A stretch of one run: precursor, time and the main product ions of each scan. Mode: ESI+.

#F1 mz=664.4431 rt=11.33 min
89.0589 / 13; 184.0739 / 9; 327.0785 / 12; 439.2014 / 15; 495.2708 / 20; 552.3229 / 10; 607.3898 / 17; 661.9545 / 12;
662.4638 / 12; 664.4412 / 100

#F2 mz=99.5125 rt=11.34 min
78.9970 / 10; 88.0045 / 74; 89.0012 / 28; 97.0106 / 100; 98.0058 / 33

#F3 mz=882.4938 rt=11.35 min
146.9791 / 22; 184.0741 / 83; 284.0033 / 15; 305.9790 / 100; 306.9634 / 15; 502.3309 / 16; 577.5199 / 18; 760.5841 / 16;
880.5002 / 22; 882.4935 / 67

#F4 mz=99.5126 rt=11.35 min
78.9991 / 10; 79.9966 / 3; 83.9968 / 6; 88.0042 / 72; 88.0463 / 3; 89.0015 / 22; 97.0094 / 100; 98.0069 / 33

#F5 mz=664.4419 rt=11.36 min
184.0754 / 9; 327.0724 / 8; 383.1371 / 12; 439.1989 / 19; 495.2695 / 16; 496.2637 / 6; 551.3347 / 6; 608.3956 / 8;
662.4691 / 12; 664.4385 / 100

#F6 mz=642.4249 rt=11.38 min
133.0860 / 5; 137.0541 / 3; 232.1349 / 6; 267.1132 / 3; 485.2492 / 3; 505.3105 / 3; 548.2546 / 3; 591.0142 / 3;
639.3324 / 6; 642.4252 / 100

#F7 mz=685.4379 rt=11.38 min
97.1016 / 6; 124.0785 / 5; 145.0591 / 7; 153.0053 / 6; 184.0748 / 26; 297.1747 / 5; 329.1711 / 6; 478.3171 / 6;
601.4949 / 5; 685.4358 / 100

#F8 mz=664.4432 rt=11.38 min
166.0926 / 19; 327.0736 / 18; 383.1418 / 29; 384.1456 / 17; 439.1999 / 29; 440.2043 / 22; 495.2714 / 30; 496.2704 / 20;
607.3933 / 23; 664.4465 / 100

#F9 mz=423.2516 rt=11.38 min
174.9886 / 51; 184.0770 / 66; 185.0101 / 31; 189.0081 / 48; 341.2040 / 43; 359.2134 / 50; 377.2179 / 40; 379.2148 / 31;
395.2286 / 100; 397.2278 / 52

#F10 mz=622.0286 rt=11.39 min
177.1156 / 5; 331.9556 / 5; 393.9703 / 7; 415.9763 / 5; 478.0009 / 6; 540.0018 / 9; 541.0179 / 4; 558.0286 / 5;
620.4125 / 51; 622.0286 / 100

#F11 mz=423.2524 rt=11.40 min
174.9915 / 57; 189.0064 / 33; 341.1965 / 63; 359.2094 / 90; 361.2131 / 35; 377.2198 / 100; 395.2276 / 77; 396.2297 / 51;
397.2258 / 33; 400.2375 / 43

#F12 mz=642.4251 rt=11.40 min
89.0625 / 13; 133.0871 / 7; 138.0752 / 8; 210.0135 / 7; 223.0721 / 9; 282.1779 / 7; 403.2456 / 8; 623.3574 / 7;
640.3033 / 7; 642.4224 / 100

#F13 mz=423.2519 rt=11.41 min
158.9966 / 26; 174.9890 / 24; 225.0503 / 20; 359.2113 / 34; 361.2044 / 22; 377.2182 / 44; 379.2151 / 23; 395.2296 / 100;
397.2230 / 29; 400.2294 / 20

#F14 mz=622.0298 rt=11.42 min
212.9149 / 10; 227.9271 / 9; 246.9173 / 8; 274.9350 / 9; 290.9352 / 7; 477.9889 / 6; 540.0065 / 11; 618.4789 / 11;
620.4111 / 91; 622.0310 / 100

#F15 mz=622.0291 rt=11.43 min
125.9929 / 5; 210.1183 / 3; 227.9244 / 5; 415.9729 / 3; 540.0020 / 13; 558.0107 / 5; 618.4797 / 9; 619.4838 / 3;
620.4119 / 33; 622.0303 / 100

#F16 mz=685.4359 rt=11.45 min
171.0176 / 4; 173.1296 / 4; 184.0754 / 11; 248.1415 / 3; 279.0353 / 4; 339.2243 / 6; 345.0974 / 3; 463.6627 / 4;
598.9084 / 3; 685.4341 / 100

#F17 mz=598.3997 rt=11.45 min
133.0864 / 4; 184.0742 / 7; 199.0269 / 5; 358.0851 / 4; 506.3673 / 10; 507.3713 / 5; 559.4827 / 5; 577.4847 / 6;
596.4261 / 4; 598.3956 / 100

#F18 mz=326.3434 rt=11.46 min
158.1566 / 7; 215.8881 / 6; 237.1019 / 6; 243.8815 / 11; 256.2627 / 31; 256.8888 / 6; 279.9046 / 11; 285.2789 / 7;
303.2895 / 7; 326.3425 / 100

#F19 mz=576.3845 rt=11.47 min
83.0866 / 4; 125.0005 / 4; 339.1823 / 6; 357.1953 / 5; 419.2598 / 4; 478.3327 / 30; 560.4664 / 4; 565.8971 / 6;
573.3863 / 4; 576.3842 / 100

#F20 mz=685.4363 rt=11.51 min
184.0758 / 13; 223.0792 / 6; 243.7846 / 5; 256.2290 / 4; 264.2822 / 5; 358.2216 / 5; 508.3146 / 4; 682.8615 / 5;
683.3712 / 7; 685.4354 / 100

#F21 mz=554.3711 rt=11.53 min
115.9632 / 13; 184.0702 / 13; 267.1205 / 11; 478.3275 / 10; 527.9915 / 14; 528.4905 / 10; 528.9912 / 16; 536.9951 / 12;
537.9921 / 12; 554.3707 / 100

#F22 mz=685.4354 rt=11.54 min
104.1061 / 4; 153.0502 / 4; 167.0558 / 5; 184.0731 / 11; 219.1027 / 5; 223.0629 / 5; 464.4551 / 7; 474.3276 / 4;
643.5898 / 5; 685.4350 / 100

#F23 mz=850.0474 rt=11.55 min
125.0007 / 7; 184.0731 / 99; 299.9242 / 7; 478.3267 / 11; 808.0012 / 100; 809.0040 / 9; 810.0073 / 7; 830.5708 / 14;
831.5775 / 9; 850.0513 / 7

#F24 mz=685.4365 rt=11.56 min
86.0944 / 6; 156.0977 / 5; 184.0728 / 16; 221.1600 / 6; 297.0939 / 6; 305.1480 / 4; 453.2448 / 5; 651.3784 / 4;
683.3874 / 5; 685.4357 / 100

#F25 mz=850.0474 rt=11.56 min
123.0415 / 8; 184.0740 / 100; 185.0789 / 12; 248.9151 / 9; 577.5082 / 7; 675.9752 / 11; 808.0005 / 76; 809.0074 / 19;
830.5663 / 22; 850.0424 / 11

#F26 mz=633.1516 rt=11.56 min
184.0734 / 9; 223.0637 / 14; 239.1311 / 8; 247.0780 / 8; 299.0718 / 8; 435.9245 / 8; 529.5445 / 9; 604.3284 / 9;
631.3217 / 10; 633.1515 / 100

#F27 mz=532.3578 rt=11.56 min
87.0448 / 10; 201.9293 / 8; 211.0875 / 13; 254.1412 / 9; 291.8561 / 8; 447.1280 / 10; 452.2221 / 10; 515.3921 / 8;
530.3785 / 12; 532.3627 / 100

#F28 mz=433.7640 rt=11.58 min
124.9993 / 45; 163.0135 / 28; 177.0208 / 22; 184.0733 / 100; 187.0249 / 24; 188.9967 / 23; 225.0375 / 28; 229.0398 / 23;
243.0479 / 24; 361.1662 / 26

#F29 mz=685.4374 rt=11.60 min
87.0578 / 4; 184.0738 / 18; 195.0685 / 4; 233.1084 / 4; 251.1656 / 4; 289.1971 / 4; 339.1178 / 5; 551.0841 / 5;
573.8724 / 4; 685.4380 / 100

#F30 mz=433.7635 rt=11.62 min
86.0998 / 38; 142.9822 / 17; 163.0129 / 28; 165.0960 / 20; 184.0713 / 100; 187.0012 / 18; 189.0094 / 19; 191.0028 / 22;
358.1739 / 18; 361.1823 / 28

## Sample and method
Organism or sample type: Homo sapiens
Mass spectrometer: maXis 4G
Preparation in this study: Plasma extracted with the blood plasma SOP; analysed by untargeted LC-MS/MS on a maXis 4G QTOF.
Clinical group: healthy
Material: blood plasma
Dataset: Nobel twin study blood plasma
Accession: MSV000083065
